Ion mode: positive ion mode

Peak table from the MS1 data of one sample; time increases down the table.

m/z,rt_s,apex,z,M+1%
579.574,875,7.9e0,-,-
270.100,876,2.4e1,-,-
492.462,876,1.9e1,-,-
110.020,876,1.9e1,-,-
606.600,876,1.3e1,-,-
478.443,876,1.1e1,-,-
338.343,876,1.3e1,-,-
125.964,876,9.1e0,-,-
672.654,876,6.1e0,-,-
241.889,877,2.5e1,-,-
142.995,877,1.9e1,-,-
100.958,877,9.1e0,-,-
145.956,877,3.1e1,-,-
100.011,877,2.4e1,-,-
357.270,877,7.9e0,-,-
496.490,878,2.1e1,-,-
536.531,878,1.7e1,-,-
539.204,878,2.3e1,-,-
590.579,878,1.3e1,-,-
528.452,878,9.1e0,-,-
242.884,878,7.7e0,-,-
101.508,879,1.5e1,-,-
182.194,879,1.2e1,-,-
422.381,879,1.1e1,-,-
652.694,879,1.1e1,-,-
521.488,879,7.1e0,-,-
519.476,879,6.9e0,-,-
632.621,880,1.9e1,-,-
606.609,880,2.1e1,-,-
574.550,880,1.5e1,-,-
453.793,880,1.4e1,-,-
646.640,880,1.3e1,-,-
614.478,880,8.9e0,-,-
505.255,881,3.0e1,-,-
550.544,881,2.1e1,-,-
510.509,881,1.7e1,-,-
186.985,881,3.8e1,-,-
578.572,881,1.8e1,-,-
534.508,881,1.4e1,-,-
526.528,881,1.2e1,-,-
464.432,881,1.1e1,-,-
490.451,881,1.1e1,-,-
648.662,882,1.7e1,-,-
568.592,882,1.5e1,-,-
570.501,882,1.4e1,-,-
125.973,882,1.1e1,-,-
609.611,882,1.8e1,-,-
637.654,882,8.1e0,-,-
508.495,883,2.1e1,-,-
286.916,883,1.3e1,-,-
506.252,883,1.1e1,-,-
113.523,883,7.1e0,-,-
285.923,884,9.1e0,-,-
642.596,884,6.1e0,-,-
468.442,884,2.5e1,-,-
271.095,884,1.4e1,-,-
534.516,885,1.9e1,-,-
536.522,885,1.1e1,-,-
672.667,885,1.1e1,-,-
424.360,885,9.1e0,-,-
378.367,885,8.1e0,-,-
492.470,885,2.0e1,-,-
522.494,885,1.9e1,-,-
113.968,885,1.5e1,-,-
167.990,885,9.6e0,-,-
514.534,885,8.1e0,-,-
215.888,885,7.1e0,-,-
560.528,886,1.9e1,-,-
674.654,886,1.2e1,-,-
602.554,886,1.1e1,-,-
507.473,886,8.1e0,-,-
566.564,886,2.5e1,-,-
506.480,886,2.5e1,-,-
550.546,886,1.9e1,-,-
497.485,886,1.2e1,-,-
270.103,887,3.0e1,-,-
466.440,887,2.4e1,-,-
580.582,887,2.0e1,-,-
592.592,887,2.0e1,-,-
244.883,887,1.4e1,-,-
146.984,887,1.0e1,-,-
245.886,887,3.3e1,-,-
141.958,887,2.4e1,-,-
574.539,887,1.2e1,-,-
544.472,887,1.2e1,-,-
313.272,888,2.3e1,-,-
311.259,888,5.3e1,-,-
186.983,888,4.2e1,-,-
524.515,888,2.6e1,-,-
483.277,888,1.6e1,-,-
540.211,888,1.5e1,-,-
623.643,888,1.2e1,-,-
450.411,888,6.8e0,-,-
504.452,889,1.9e1,-,-
576.561,889,1.8e1,-,-
270.097,890,4.3e1,-,-
144.989,890,3.0e1,-,-
142.996,890,2.7e1,-,-
244.886,890,1.5e1,-,-
506.259,890,1.4e1,-,-
101.010,890,1.3e1,-,-
454.451,890,1.0e1,-,-
589.561,890,7.1e0,-,-
578.570,890,2.6e1,-,-
223.993,891,3.3e1,-,-
622.630,891,2.4e1,-,-
453.788,891,1.7e1,-,-
572.528,891,1.7e1,-,-
610.633,891,1.6e1,-,-
553.555,891,1.2e1,-,-
313.917,891,1.1e1,-,-
649.652,891,9.6e0,-,-
578.206,891,9.1e0,-,-
539.200,891,5.3e1,-,-
311.263,891,3.8e1,-,-
620.610,891,3.3e1,-,-
110.021,891,2.1e1,-,-
582.587,891,1.9e1,-,-
117.965,891,1.9e1,-,-
551.531,891,9.9e0,-,-
562.529,892,2.8e1,-,-
241.892,892,2.1e1,-,-
286.911,892,2.0e1,-,-
607.606,892,1.8e1,-,-
270.605,892,1.7e1,-,-
570.609,892,1.1e1,-,-
702.712,892,1.1e1,-,-
125.970,892,9.1e0,-,-
313.269,892,3.5e1,-,-
494.478,892,2.7e1,-,-
554.572,892,2.5e1,-,-
568.583,892,2.0e1,-,-
656.619,892,1.3e1,-,-
507.277,892,1.1e1,-,-
507.492,892,8.1e0,-,-
241.885,893,2.4e1,-,-
646.623,893,1.8e1,-,-
546.504,893,1.8e1,-,-
512.515,893,1.7e1,-,-
492.446,893,1.4e1,-,-
137.965,893,1.1e1,-,-
577.575,893,1.1e1,-,-
552.553,893,2.6e1,-,-
634.627,893,2.0e1,-,-
113.966,893,1.2e1,-,-
690.691,893,1.1e1,-,-
596.607,894,1.9e1,-,-
511.518,894,1.7e1,-,-
112.966,894,8.1e0,-,-
590.575,894,2.5e1,-,-
618.599,894,2.5e1,-,-
114.018,894,2.3e1,-,-
534.506,894,2.2e1,-,-
285.912,894,1.0e1,-,-
505.261,895,4.3e1,-,-
520.492,895,3.2e1,-,-
566.577,895,2.6e1,-,-
707.477,895,1.0e1,-,-
161.973,895,8.4e0,-,-
271.098,895,2.0e1,-,-
448.259,896,2.3e1,-,-
604.583,896,2.2e1,-,-
546.514,897,2.6e1,-,-
102.129,897,1.1e1,-,-
664.665,897,1.9e1,-,-
521.492,897,1.7e1,-,-
445.324,897,8.1e0,-,-
569.606,898,1.6e1,-,-
112.119,898,7.1e0,-,-
182.968,898,5.8e1,-,-
596.628,898,2.0e1,-,-
565.562,898,1.9e1,-,-
142.991,899,3.7e1,-,-
602.575,899,1.9e1,-,-
543.201,899,1.9e1,-,-
647.651,899,1.4e1,-,-
186.984,899,4.9e1,-,-
241.889,899,2.5e1,-,-
484.491,899,2.4e1,-,-
167.990,899,1.8e1,-,-
651.666,899,1.4e1,-,-
643.585,899,1.2e1,-,-
589.556,899,1.1e1,-,-
623.613,899,9.1e0,-,-
245.886,900,5.3e1,-,-
592.592,900,3.0e1,-,-
620.619,900,2.6e1,-,-
270.102,900,2.4e1,-,-
588.564,900,2.1e1,-,-
167.984,900,2.0e1,-,-
638.659,900,1.9e1,-,-
284.915,901,4.4e1,-,-
606.605,901,3.3e1,-,-
100.959,901,2.3e1,-,-
581.596,901,1.5e1,-,-
113.516,901,1.4e1,-,-
534.503,901,3.7e1,-,-
510.492,901,3.4e1,-,-
622.626,901,2.5e1,-,-
512.529,901,2.3e1,-,-
586.551,901,1.9e1,-,-
302.983,901,1.7e1,-,-
137.966,901,1.4e1,-,-
550.543,902,3.9e1,-,-
574.538,902,2.0e1,-,-
530.465,902,1.4e1,-,-
282.287,902,1.2e1,-,-
109.519,902,1.1e1,-,-
447.261,902,5.1e1,-,-
524.525,902,3.2e1,-,-
594.597,902,3.0e1,-,-
156.996,902,2.1e1,-,-
609.607,902,1.8e1,-,-
470.467,902,1.8e1,-,-
478.453,902,1.4e1,-,-
578.560,903,3.3e1,-,-
507.270,903,3.3e1,-,-
646.630,903,2.6e1,-,-
605.592,903,2.4e1,-,-
511.511,903,1.4e1,-,-
617.573,903,1.4e1,-,-
495.476,903,1.2e1,-,-
615.579,903,1.0e1,-,-
137.971,903,2.0e1,-,-
518.476,903,1.8e1,-,-
549.518,903,1.7e1,-,-
566.560,904,3.9e1,-,-
564.553,904,3.4e1,-,-
110.019,904,3.0e1,-,-
114.016,904,2.8e1,-,-
523.516,904,1.8e1,-,-
688.657,904,1.6e1,-,-
497.482,904,1.4e1,-,-
715.197,904,1.3e1,-,-
100.962,904,2.8e1,-,-
659.653,904,1.0e1,-,-
186.980,905,5.3e1,-,-
548.521,905,3.4e1,-,-
113.966,905,2.1e1,-,-
565.547,905,1.6e1,-,-
247.876,905,1.5e1,-,-
112.089,905,1.2e1,-,-
284.911,905,5.0e1,-,-
520.492,905,2.9e1,-,-
634.631,905,2.8e1,-,-
525.518,905,1.7e1,-,-
215.895,905,1.4e1,-,-
399.316,905,1.4e1,-,-
665.684,905,1.3e1,-,-
550.531,906,3.9e1,-,-
576.556,906,3.2e1,-,-
584.520,906,2.1e1,-,-
567.562,906,1.7e1,-,-
124.969,906,1.5e1,-,-
560.521,906,3.0e1,-,-
494.482,906,2.9e1,-,-
241.892,906,2.2e1,-,-
518.485,906,2.2e1,-,-
563.546,906,2.0e1,-,-
470.473,906,1.6e1,-,-
601.520,906,1.1e1,-,-
658.625,907,2.1e1,-,-
547.517,907,1.5e1,-,-
111.281,907,9.5e0,-,-
552.555,907,4.3e1,-,-
117.961,907,3.0e1,-,-
338.346,907,2.5e1,-,-
523.507,907,2.5e1,-,-
125.970,907,1.7e1,-,-
466.259,907,1.4e1,-,-
632.628,908,2.9e1,-,-
553.555,908,2.6e1,-,-
551.528,908,2.2e1,-,-
593.582,908,2.2e1,-,-
484.484,908,2.1e1,-,-
495.484,908,1.5e1,-,-
454.439,908,9.2e0,-,-
520.497,908,4.2e1,-,-
554.561,908,2.9e1,-,-
616.583,908,2.8e1,-,-
507.477,908,2.1e1,-,-
637.665,908,1.6e1,-,-
510.503,909,4.3e1,-,-
590.567,909,3.1e1,-,-
244.890,909,2.7e1,-,-
117.966,909,2.4e1,-,-
558.516,909,1.9e1,-,-
113.968,909,1.9e1,-,-
530.476,909,1.5e1,-,-
207.023,909,1.5e1,-,-
517.457,909,1.1e1,-,-
453.785,909,4.3e1,-,-
512.517,909,2.7e1,-,-
182.192,909,2.3e1,-,-
539.537,909,2.1e1,-,-
626.647,909,1.6e1,-,-
102.089,909,1.4e1,-,-
612.654,909,1.1e1,-,-
572.510,910,2.8e1,-,-
506.480,910,2.8e1,-,-
485.298,910,2.1e1,-,-
509.493,910,2.0e1,-,-
113.520,910,1.7e1,-,-
656.612,910,1.5e1,-,-
706.700,910,1.5e1,-,-
590.575,910,3.4e1,-,-
498.506,910,2.6e1,-,-
609.633,910,2.4e1,-,-
600.553,910,2.3e1,-,-
518.470,910,2.1e1,-,-
637.641,910,2.0e1,-,-
241.889,910,2.0e1,-,-
215.891,910,1.8e1,-,-
659.631,910,1.1e1,-,-
105.956,910,8.1e0,-,-
101.011,911,4.8e1,-,-
541.211,911,4.1e1,-,-
110.020,911,3.2e1,-,-
648.659,911,3.0e1,-,-
452.424,911,1.8e1,-,-
137.970,911,1.5e1,-,-
113.512,911,1.3e1,-,-
540.551,911,3.4e1,-,-
565.564,911,2.0e1,-,-
489.351,911,8.1e0,-,-
538.540,912,4.2e1,-,-
567.584,912,2.5e1,-,-
579.574,912,2.4e1,-,-
927.266,912,2.4e1,-,-
525.520,912,2.1e1,-,-
471.338,912,1.4e1,-,-
496.493,912,3.9e1,-,-
505.256,912,1.7e1,-,-
573.532,912,1.3e1,-,-
188.987,912,1.2e1,-,-
554.564,913,4.0e1,-,-
621.619,913,2.4e1,-,-
535.513,913,2.2e1,-,-
659.666,913,7.1e0,-,-
508.493,913,4.0e1,-,-
100.960,913,3.2e1,-,-
520.488,913,3.2e1,-,-
256.918,913,3.1e1,-,-
662.657,913,2.9e1,-,-
286.920,913,2.7e1,-,-
101.967,913,1.6e1,-,-
454.797,913,9.1e0,-,-
720.742,913,8.9e0,-,-
223.993,914,5.2e1,-,-
594.604,914,4.1e1,-,-
604.581,914,3.2e1,-,-
482.472,914,3.1e1,-,-
147.947,914,1.2e1,-,-
101.509,914,5.5e1,-,-
284.917,914,4.8e1,-,-
117.963,914,3.0e1,-,-
688.672,914,1.6e1,-,-
154.966,914,1.3e1,-,-
542.206,914,1.3e1,-,-
484.498,915,2.7e1,-,-
284.913,915,4.8e1,-,-
526.541,915,3.4e1,-,-
124.966,915,1.6e1,-,-
507.484,915,1.4e1,-,-
608.616,916,4.2e1,-,-
241.892,916,2.8e1,-,-
587.527,916,1.9e1,-,-
183.973,916,1.3e1,-,-
684.624,916,1.1e1,-,-
165.994,916,4.5e1,-,-
562.540,916,4.5e1,-,-
578.570,916,4.3e1,-,-
138.980,916,3.7e1,-,-
498.509,916,2.8e1,-,-
558.504,916,2.2e1,-,-
603.580,916,1.9e1,-,-
620.614,917,4.4e1,-,-
114.017,917,3.2e1,-,-
338.346,917,2.8e1,-,-
553.561,917,2.7e1,-,-
581.585,917,2.4e1,-,-
549.536,917,2.0e1,-,-
567.577,917,1.7e1,-,-
687.669,917,1.2e1,-,-
604.584,917,3.9e1,-,-
648.646,917,3.6e1,-,-
624.652,917,3.2e1,-,-
660.638,917,3.0e1,-,-
537.530,917,2.5e1,-,-
544.485,917,2.0e1,-,-
207.022,917,1.2e1,-,-
606.592,918,4.2e1,-,-
636.646,918,3.7e1,-,-
616.589,918,3.1e1,-,-
111.281,918,1.0e1,-,-
560.526,918,3.0e1,-,-
551.541,918,2.5e1,-,-
535.505,918,2.4e1,-,-
586.532,918,2.1e1,-,-
527.531,918,1.9e1,-,-
